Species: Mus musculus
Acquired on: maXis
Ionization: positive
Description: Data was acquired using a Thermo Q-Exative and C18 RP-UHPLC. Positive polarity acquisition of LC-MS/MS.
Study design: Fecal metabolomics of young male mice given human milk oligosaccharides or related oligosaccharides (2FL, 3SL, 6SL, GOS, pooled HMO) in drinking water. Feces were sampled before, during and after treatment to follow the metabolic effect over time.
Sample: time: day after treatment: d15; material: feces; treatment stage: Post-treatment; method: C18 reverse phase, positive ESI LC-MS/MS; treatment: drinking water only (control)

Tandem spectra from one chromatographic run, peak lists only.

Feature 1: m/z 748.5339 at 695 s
150.1019:50,329.2594:48,393.2669:49,681.7772:59,725.5352:988
725.8698:999,726.1117:67,726.2039:809,726.3268:48,726.3885:49
726.5385:399,726.7390:50,726.8750:120,727.1890:57,727.2462:59
744.5471:68,744.8802:127,745.2112:231,745.5478:155,745.8859:100
746.0176:48,746.5605:52

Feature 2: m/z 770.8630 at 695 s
179.1335:67,361.2394:66,386.2728:59,395.7744:114,424.2930:108
438.3170:67,453.8244:64,467.3290:68,496.3498:114,511.3598:102
511.8717:98,535.3622:63,540.3828:109,569.4111:58,641.9789:64
725.5333:672,725.7680:84,725.8728:997,726.2009:999,726.5403:434
726.8630:256,727.2037:101

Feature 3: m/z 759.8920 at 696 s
108.0930:35,186.1313:36,223.8218:33,323.0586:34,375.2552:34
390.2643:37,408.2821:34,418.7850:39,431.2978:51,438.3089:54
465.3198:33,491.3342:45,525.9167:38,563.3874:44,576.4127:65
605.4307:56,720.2172:33,737.5496:50,740.2144:84,740.6240:37
740.8834:103,759.8914:999

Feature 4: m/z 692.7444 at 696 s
108.0971:154,173.1129:150,368.2336:166,373.9183:152,374.2627:174
430.8025:148,446.8133:166,453.3304:148,466.8262:138,510.0135:178
514.0306:164,526.8745:277,551.3542:138,591.4054:217,599.4172:150
623.4247:188,643.4501:166,655.9664:152,656.2250:142,689.7349:160
690.9946:186,692.7476:999

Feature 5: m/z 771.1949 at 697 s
175.1419:84,273.7020:88,424.2934:105,438.3060:81,447.3197:100
482.3352:119,496.8516:101,511.8647:97,517.3641:89,569.4054:78
569.9091:81,598.4403:87,656.4644:80,709.5026:78,725.5321:678
725.8702:999,725.9538:91,726.2068:836,726.5406:273,726.8669:279
744.8748:80,767.5550:77

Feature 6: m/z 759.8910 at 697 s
87.0508:26,175.1442:43,186.1313:25,209.1512:24,380.2643:39
431.3022:33,433.3077:27,447.3163:37,460.3271:28,461.3005:24
467.3421:35,518.3689:29,612.4493:27,612.9453:26,665.4894:26
703.7419:26,714.9963:26,725.7693:42,740.0084:26,740.2064:35
740.5374:37,759.8912:999

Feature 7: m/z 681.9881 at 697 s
89.0449:75,158.9750:72,168.1190:76,263.1971:73,305.1781:81
325.2017:79,432.7967:74,440.9701:75,446.3006:71,458.8826:83
464.9907:74,467.3234:95,534.3682:71,547.8747:110,623.2564:71
630.8631:76,666.4852:72,668.0001:71,678.3005:78,678.4788:73
680.4819:123,681.9889:999

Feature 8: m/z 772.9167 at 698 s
380.2593:104,395.2702:125,402.2719:146,438.3023:91,453.3199:165
467.3272:120,477.3168:92,540.3792:91,554.4023:103,569.3896:96
570.4082:93,598.4451:109,725.5302:999,725.8674:897,726.1982:579
726.5335:366,726.5981:132,727.2003:138,760.5618:94,768.5531:99
769.5526:118,770.3696:118

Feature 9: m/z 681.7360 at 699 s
217.0530:48,251.0740:47,344.8931:65,350.2301:51,369.2426:48
374.2486:59,383.1710:60,383.2566:48,431.9528:58,468.3346:49
526.3707:50,541.3863:49,547.3839:47,553.2787:57,570.3884:69
606.9265:47,644.9764:50,645.0320:46,666.2254:55,678.2381:46
678.9831:53,681.7346:999

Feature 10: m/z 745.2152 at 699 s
380.2628:47,438.3170:41,447.3182:80,467.8204:58,468.3504:38
525.8760:38,563.4070:58,583.4297:63,621.4507:38,660.9681:37
699.9937:50,704.2635:55,725.5300:299,725.8647:273,726.2026:236
726.5337:75,726.8675:43,728.5720:37,729.2714:42,742.7493:39
743.5208:38,745.2152:999

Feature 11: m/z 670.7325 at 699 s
101.1034:92,158.9716:122,301.8734:97,324.2304:85,330.2098:92
334.2184:89,354.2335:98,365.7338:89,431.2916:87,453.3074:106
455.3129:106,482.8432:97,497.3307:87,561.3746:97,569.4202:109
607.4158:85,667.4374:263,667.4877:143,667.7357:123,667.8159:87
668.4321:122,670.7255:999

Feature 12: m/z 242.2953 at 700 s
98.9648:114,100.1174:225,101.1176:186,115.9695:88,116.9779:116
128.1478:97,130.1673:140,133.9750:110,142.1672:999,143.1687:114
148.9657:97,175.0006:99,175.0502:97,184.2129:99,185.2127:105
186.2312:184,187.2351:219,189.0882:110,192.0714:88,192.8740:90
198.2246:90,242.2954:486

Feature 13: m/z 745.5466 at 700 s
99.0906:33,313.2134:52,331.2268:38,342.2287:46,380.2707:36
380.7607:48,438.3096:53,447.3112:43,466.3197:35,496.3490:33
496.3919:43,525.3794:38,525.8657:41,554.9039:39,714.7419:42
725.5309:235,725.8613:164,726.1931:100,726.5403:88,737.5381:48
743.0562:45,745.5487:999

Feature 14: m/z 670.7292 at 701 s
115.0912:100,157.0006:103,223.1224:114,298.9857:114,350.2373:116
377.9236:118,381.2391:103,405.2721:158,421.3011:107,424.2845:189
448.2463:106,483.3310:114,519.3787:101,541.3814:103,548.3654:127
613.9321:101,656.4879:106,667.2314:178,667.4377:137,667.5090:101
668.1859:138,670.7294:999

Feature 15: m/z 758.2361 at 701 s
157.1312:535,186.1343:527,295.2027:523,313.2111:599,373.2561:948
375.2520:944,380.2572:569,431.2994:750,431.8060:501,438.3091:999
447.3142:885,467.3299:746,496.3604:746,505.3576:619,518.3647:923
547.3875:818,576.4101:847,583.4323:519,607.4355:582,737.5366:590
754.8773:961,755.2179:658

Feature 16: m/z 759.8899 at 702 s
266.1917:15,351.2451:19,390.2765:13,409.7877:18,433.2983:15
438.3151:17,460.3206:21,467.3289:16,468.3375:15,489.3369:22
489.8460:15,496.3525:12,505.3522:12,525.3724:15,563.4013:13
621.4385:14,665.4851:17,679.4924:15,680.4922:13,740.0026:13
740.2142:15,759.8891:999

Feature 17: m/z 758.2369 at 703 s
103.0880:411,115.0805:830,157.1171:415,179.1290:714,313.2099:538
373.2566:999,380.2606:672,402.2784:471,402.7750:447,431.2964:682
438.3084:566,438.8130:668,460.3168:517,461.3211:577,489.3458:584
491.3370:524,496.3508:457,525.3760:630,547.3978:496,576.9240:411
605.4271:447,754.5433:454

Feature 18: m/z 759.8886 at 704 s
255.1733:17,266.1873:16,371.2641:13,373.2579:15,375.2504:24
402.2740:15,402.7863:15,409.2807:31,431.2963:51,432.3103:14
433.3011:27,447.3036:16,460.3220:25,489.3402:18,496.3574:14
518.3671:13,518.8627:15,525.3849:17,549.3766:18,634.9504:18
723.5090:16,759.8894:999

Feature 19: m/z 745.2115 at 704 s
117.0971:13,186.1333:13,286.8721:16,331.2231:17,380.2636:20
389.2715:13,400.2783:18,409.2859:18,409.7865:13,438.3051:23
447.3048:19,467.3363:18,496.3519:27,496.8501:14,525.3777:13
554.3974:14,563.3983:14,583.4136:13,612.4405:19,725.5226:16
725.8660:15,745.2111:999

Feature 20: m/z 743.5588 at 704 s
157.1103:369,186.1310:529,313.2158:665,371.2528:298,380.2531:544
389.2731:386,409.2809:326,409.7887:324,438.3072:615,438.8093:373
447.3138:315,467.3298:999,467.8311:760,496.8549:559,525.3733:356
554.3881:345,621.4432:313,737.5343:337,740.1895:300,740.2751:341
740.5345:751,741.5361:330

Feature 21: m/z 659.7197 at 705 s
132.9912:140,255.0655:198,302.2279:140,308.2004:149,330.7080:144
351.2411:144,387.2763:187,424.3039:222,438.8326:157,465.3286:190
475.8253:159,487.3383:149,577.3961:159,589.9315:159,591.4254:149
626.2589:159,642.4616:168,642.9757:144,656.1949:161,656.9641:142
657.7933:146,659.7223:999

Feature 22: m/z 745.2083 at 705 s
117.0947:16,186.1324:19,228.8223:14,322.2175:18,351.2406:14
380.2554:12,409.2824:26,438.3077:28,447.3114:20,467.3286:34
467.8253:12,496.3491:24,496.8492:12,505.3561:14,525.8787:15
563.3978:14,583.4191:21,583.9178:13,679.4781:13,725.5366:15
737.5410:13,745.2081:999

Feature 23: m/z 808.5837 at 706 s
133.0906:43,381.2513:45,437.7900:44,504.3534:81,554.4023:45
563.3872:45,612.9249:44,706.0014:47,715.2704:43,744.8604:60
744.9006:68,745.2081:52,756.4842:53,759.5390:80,759.7180:45
759.8830:120,760.2144:170,760.5530:156,760.8845:73,761.3201:50
775.0951:44,808.5847:999

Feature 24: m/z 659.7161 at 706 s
158.9668:97,178.8491:104,229.1502:111,315.1846:97,350.7367:111
359.2405:107,411.2910:106,412.2753:99,423.2461:97,429.8070:119
440.9821:96,453.2995:97,454.2899:97,464.6620:104,489.3349:143
569.3959:101,607.3171:101,623.4532:127,653.4413:116,656.2224:97
656.7267:97,659.7164:999

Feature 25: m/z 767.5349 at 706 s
147.1115:80,158.9696:69,190.9966:72,221.0141:88,353.8936:68
429.2920:80,460.2585:72,561.3883:72,621.4345:105,725.5372:131
725.8579:112,729.2683:69,729.3757:101,744.8757:599,745.2051:999
745.5428:708,745.8097:96,745.8690:425,746.2047:172,746.5289:83
763.8825:114,764.5822:73

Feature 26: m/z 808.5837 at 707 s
226.9615:70,302.2264:59,307.1993:58,438.3059:55,525.3945:53
562.3825:71,579.4014:60,648.4486:50,659.9503:57,695.5053:54
706.5032:51,729.4990:68,744.8771:61,745.1967:53,753.4470:64
759.5493:166,759.8778:155,760.2186:180,760.5541:77,761.0120:75
792.2189:52,808.5828:999

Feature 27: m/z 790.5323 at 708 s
348.2206:67,389.2621:98,409.2865:82,482.8435:133,490.2631:73
505.3615:87,593.3932:73,656.4617:100,700.3816:68,707.6239:69
741.5492:83,744.3256:77,744.7358:140,744.8682:797,745.2065:999
745.5394:753,745.6772:68,745.8781:368,745.9920:87,746.2129:219
756.7574:68,763.8507:70

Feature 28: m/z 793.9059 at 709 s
117.1024:69,206.1465:61,219.1470:51,273.1918:55,299.1925:65
482.3347:52,525.3970:51,599.4933:55,718.1329:55,726.1625:58
729.6488:52,744.8743:227,745.0336:57,745.2103:348,745.5407:465
745.8851:116,746.2073:82,746.8669:56,749.5769:63,751.2597:51
762.7955:51,793.9031:999

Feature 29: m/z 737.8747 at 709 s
157.1086:605,157.1284:401,186.1290:451,322.2196:451,380.2591:665
389.2645:999,409.2780:577,409.7815:377,437.3000:408,438.3094:557
438.8074:603,447.3113:463,467.3255:370,467.8345:380,496.3517:718
497.3414:327,505.3567:360,525.3728:718,525.8757:428,554.8956:334
583.4062:367,641.4477:471

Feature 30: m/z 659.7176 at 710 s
146.9838:68,353.2322:50,389.2624:69,409.2890:50,432.2631:47
447.3087:48,460.3206:47,467.3217:48,468.3120:64,507.3302:71
518.3646:47,534.8562:46,577.6183:46,612.4333:58,620.4392:45
622.7787:58,641.3812:50,649.9688:54,655.4944:60,656.8342:46
657.3641:52,659.7197:999

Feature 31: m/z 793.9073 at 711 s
89.0684:72,248.1665:51,351.2472:61,402.7883:51,409.2939:88
419.2719:54,424.2893:71,466.3265:54,482.8395:58,505.3509:71
525.3677:57,540.3904:67,685.4940:53,688.7510:61,737.5396:52
744.8723:286,745.2048:614,745.5468:373,745.8724:218,746.8887:68
791.2574:58,793.9089:999

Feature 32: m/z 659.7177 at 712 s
108.0917:63,115.0775:82,177.1200:91,219.8042:75,305.1751:86
372.2462:62,373.2454:77,402.2721:66,409.7904:89,437.2873:66
438.8125:66,447.3181:67,454.7947:72,490.3341:87,526.3525:85
547.3864:119,554.2286:74,599.4120:81,635.8501:66,644.3806:73
656.4700:116,659.7166:999

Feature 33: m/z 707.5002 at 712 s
133.0985:145,177.1219:257,258.1805:157,271.1654:133,349.1974:161
372.7444:161,373.2451:174,416.2735:135,437.1945:131,460.6600:135
461.3071:168,548.8781:208,613.9300:135,627.4263:137,635.9242:143
670.4620:147,670.9811:141,692.5338:159,702.8258:137,703.4953:131
704.0121:133,707.4985:999

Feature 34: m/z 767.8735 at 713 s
197.1225:97,291.1802:99,313.2151:96,359.2358:93,366.1377:93
640.4453:102,744.8719:616,744.9998:97,745.2102:999,745.5427:728
745.8831:623,746.1284:129,746.2112:194,746.3336:116,747.0062:109
757.6063:107,764.2047:204,764.5558:159,765.7044:112,765.7723:115
765.8144:95,766.2805:112

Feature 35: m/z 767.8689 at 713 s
158.9683:63,287.2113:41,359.1945:44,460.3274:50,496.8446:48
519.4157:49,692.5497:43,744.4300:48,744.7407:48,744.8713:491
744.9786:44,745.2029:999,745.5394:580,745.8760:304,746.0342:55
746.2198:94,746.5572:65,746.8715:68,764.2220:57,764.5695:88
764.8793:130,766.0463:44

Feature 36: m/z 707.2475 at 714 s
161.1087:146,317.1788:131,373.2491:134,374.2331:118,380.7707:116
396.2757:129,445.3016:116,465.3178:134,490.3299:121,506.2789:118
518.8585:116,528.3752:123,575.7521:123,648.4446:121,670.4744:292
670.9639:173,671.7088:118,680.4601:129,692.7266:124,692.9813:123
703.7276:134,707.2476:999

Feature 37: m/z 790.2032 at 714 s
172.1183:82,233.1826:101,372.2572:81,453.3146:145,467.3268:115
489.3460:84,511.3568:118,535.3562:96,540.8860:91,554.8936:113
575.4087:127,583.4232:85,641.9910:85,740.1273:82,744.4983:98
744.8724:999,745.2090:965,745.5404:775,745.8782:481,746.2150:185
746.5324:207,748.2948:101

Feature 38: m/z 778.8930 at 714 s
107.9739:207,157.1116:227,373.2426:204,374.2544:241,380.2696:399
421.1063:201,437.2061:253,438.3034:189,720.5661:195,725.5269:198
739.3270:195,743.1862:304,744.0156:210,757.4971:221,759.5575:192
759.9069:218,760.2243:284,760.5433:210,775.8989:204,776.5692:230
777.0533:235,778.9011:999

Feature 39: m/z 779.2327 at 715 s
117.0953:107,158.9736:94,189.7736:62,233.1818:56,261.1605:78
322.2230:62,373.2536:107,410.3006:61,431.2888:56,437.2836:62
438.8065:62,445.2990:59,460.3320:56,479.9962:58,484.0204:61
518.3654:59,554.8987:104,659.9518:58,667.8146:65,696.7577:64
760.2319:59,779.2353:999

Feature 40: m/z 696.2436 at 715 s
158.9704:164,191.1317:188,323.2015:120,355.0112:178,368.9052:132
416.2821:133,432.2762:125,468.3109:212,497.3486:137,504.0183:121
532.3679:125,547.0405:121,563.3820:139,597.9192:121,627.4967:127
657.4365:137,659.7020:207,664.4518:133,681.9886:178,693.2413:224
693.4766:133,696.2423:999

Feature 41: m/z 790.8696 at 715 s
233.1814:113,371.2609:103,467.8232:132,482.8349:117,511.3576:139
511.4095:99,680.4890:118,733.8350:110,744.0162:110,744.3307:109
744.8759:965,745.0034:125,745.2021:563,745.3815:99,745.5433:999
745.7594:104,745.8719:193,745.9360:124,746.2159:308,764.8895:149
776.9742:100,788.9060:124

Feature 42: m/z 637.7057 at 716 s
137.1123:319,170.0383:315,215.1548:269,231.0004:292,279.6976:415
298.9914:269,328.2101:278,329.2446:297,337.2175:319,408.7879:288
439.3105:265,450.2913:265,472.1883:301,498.2373:306,525.3821:297
526.3668:342,526.8550:301,552.5783:278,569.9027:310,598.9210:356
613.4185:310,637.7042:999

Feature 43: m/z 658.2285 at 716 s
153.0861:553,193.0250:546,200.8722:761,247.8382:592,351.2485:569
358.2383:607,366.2332:561,396.7471:999,409.2808:745,425.2754:776
448.3149:922,467.3280:638,467.8267:615,479.3052:692,505.3626:684
508.9218:684,525.3710:722,526.3693:569,614.5023:661,619.9203:645
635.4448:768,654.8752:738

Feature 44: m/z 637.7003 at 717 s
147.1043:123,158.9743:108,163.0041:303,213.0164:123,305.2791:112
309.1050:141,323.2007:139,323.2151:128,336.9395:134,352.2464:110
373.2486:117,424.8151:117,431.3060:145,441.2203:110,445.3054:123
467.3143:135,516.3691:116,554.3828:134,596.3345:116,605.4259:130
634.4578:110,637.7039:999

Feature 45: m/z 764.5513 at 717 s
219.1473:66,313.2008:97,409.2898:63,425.2117:79,445.7838:76
489.3351:80,496.3423:103,525.3585:129,554.4025:130,679.4963:62
696.2307:62,729.2740:72,738.5352:68,740.5323:85,744.8711:368
745.2075:278,745.5439:325,745.8753:150,760.5253:66,760.7555:64
761.1943:75,764.5558:999

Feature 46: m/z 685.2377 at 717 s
164.7958:250,197.1476:234,226.9707:224,367.2529:230,379.2330:333
387.2528:218,439.3265:246,469.8275:227,476.3284:307,520.8797:237
533.3691:346,622.1833:224,648.4614:387,664.4783:285,670.7181:218
680.7448:243,681.4655:339,681.7303:262,681.9871:256,682.0940:246
682.2225:371,685.2342:999

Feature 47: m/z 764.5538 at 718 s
151.8777:55,158.9730:79,323.7222:60,438.3015:73,446.3117:55
497.3588:57,523.3632:54,529.3564:71,652.5240:52,725.0854:57
731.5234:55,743.7819:52,744.8702:168,745.2042:251,745.3857:54
745.5344:169,745.9093:84,759.2355:70,759.8704:119,760.5563:99
762.5161:56,764.5519:999

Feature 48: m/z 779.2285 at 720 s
243.1647:28,273.2026:36,317.1947:27,335.2141:26,373.2442:76
402.2717:33,431.2938:40,460.3131:26,489.8368:35,496.3421:29
525.3716:26,547.3788:27,563.3896:31,576.3925:26,605.4355:27
663.0359:26,728.1490:32,737.5273:37,764.8260:28,774.2120:41
777.2784:36,779.2246:999

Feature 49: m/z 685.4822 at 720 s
233.0872:88,311.1866:85,366.2458:100,366.2803:91,374.2485:101
417.2845:138,430.7991:94,479.9932:98,509.3403:82,561.8759:94
574.5427:87,583.4113:88,585.3961:91,589.4241:126,598.4181:138
620.8918:91,656.4437:105,670.7226:86,670.9947:85,680.9854:88
683.1673:85,685.4811:999

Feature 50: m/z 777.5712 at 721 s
117.0979:343,157.1070:577,197.1234:383,342.7283:352,351.2398:400
373.2522:484,402.2749:590,409.2987:550,431.2917:999,438.8094:590
458.8885:387,467.3170:427,495.3545:348,518.3848:357,525.3698:528
525.8665:387,605.4285:620,665.4647:462,696.4980:572,739.5337:370
744.0168:515,774.5623:546

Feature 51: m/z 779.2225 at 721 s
211.1181:23,299.1866:37,403.7664:30,406.3510:22,431.2913:24
467.3291:31,467.8166:33,481.8218:23,489.8342:21,496.8437:35
517.8572:22,518.3502:45,525.8751:31,577.4072:30,632.4393:23
634.9482:22,695.9733:25,723.5107:30,759.5361:26,774.3022:21
775.8260:21,779.2217:999

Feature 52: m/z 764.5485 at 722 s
157.1074:51,158.9693:31,186.1342:27,371.2471:28,381.2594:40
389.2619:34,409.2676:36,467.3301:60,467.3735:27,467.8288:76
496.3372:46,531.0049:28,583.4015:44,621.4378:28,679.4736:42
719.5248:39,729.2615:27,744.8696:72,745.1964:119,745.5341:37
745.8807:38,764.5478:999

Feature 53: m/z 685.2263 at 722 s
230.1573:80,304.2072:89,308.1764:83,338.2110:97,366.2556:82
373.2499:129,397.2663:88,410.2817:83,458.9969:79,508.0150:86
525.1728:78,538.8583:83,591.4161:82,635.9308:94,640.2726:84
648.7161:121,649.4771:82,671.0062:83,676.6828:99,681.7258:120
683.1210:79,685.2281:999

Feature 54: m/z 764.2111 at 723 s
117.0934:42,186.1292:38,313.7098:27,351.2324:29,380.2572:62
389.2602:30,409.2845:45,409.7791:30,438.2961:38,447.3044:34
496.3413:36,505.3488:29,525.8764:38,526.3633:28,561.3923:27
583.4155:38,583.9105:32,612.9365:30,641.4445:31,737.5233:27
745.1982:42,764.2133:999

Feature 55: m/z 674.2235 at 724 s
151.0886:187,197.1009:101,230.1542:139,301.2127:102,323.2549:101
373.2383:113,396.7622:105,401.9268:99,424.2863:107,439.7717:102
482.8214:125,496.3443:110,504.3248:113,575.0590:102,598.1406:104
601.9146:104,634.4905:104,638.1815:128,659.7040:123,659.9951:145
671.2017:101,674.2239:999

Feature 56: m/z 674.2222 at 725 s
158.9692:117,205.1469:120,215.1494:108,248.1733:139,342.2187:113
351.1727:111,361.2376:128,366.2288:108,375.2508:156,408.2606:114
448.9832:108,454.9891:171,471.1839:114,489.6687:123,519.8494:117
525.8726:111,533.3481:114,548.3645:123,555.3698:146,637.7043:120
667.8271:108,674.2188:999

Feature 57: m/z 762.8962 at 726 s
117.0940:431,157.1023:401,175.1399:881,331.2218:415,380.2549:470
389.2658:598,408.7709:398,409.2782:878,409.7846:702,438.2993:496
447.3037:646,467.3169:653,467.8251:999,487.3443:401,496.3521:731
525.3665:447,525.8667:594,554.3814:731,621.4359:646,706.4963:421
737.5338:650,759.5513:483

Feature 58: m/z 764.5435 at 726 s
313.1971:22,351.2362:16,380.7620:20,389.2587:15,409.2768:24
438.2939:38,447.3040:35,448.3080:16,467.3225:25,467.8225:19
495.3419:13,496.3366:15,505.3481:25,525.3608:18,525.8614:23
526.3580:16,563.3963:19,583.4102:16,621.4365:17,737.5131:20
759.4735:13,764.5452:999

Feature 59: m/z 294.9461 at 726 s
90.9765:154,115.9670:999,116.9736:137,117.9630:206,118.9635:87
119.9639:176,121.9462:86,131.0038:67,133.9750:104,135.9728:163
158.9730:140,186.1075:67,196.1716:64,204.0170:71,227.0363:84
229.9591:177,231.1675:77,231.9581:157,241.8583:66,242.1367:81
247.9717:83,293.2248:90

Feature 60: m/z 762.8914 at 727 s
117.0933:716,186.1298:783,233.1808:577,331.2182:584,351.2356:803
371.2561:543,380.2620:611,389.2622:503,409.2711:999,409.7725:837
438.2986:770,438.8018:709,447.3024:837,467.3176:746,496.8456:665
505.3487:560,554.8844:779,563.3948:614,583.9067:651,621.4374:648
679.4821:759,760.5446:554
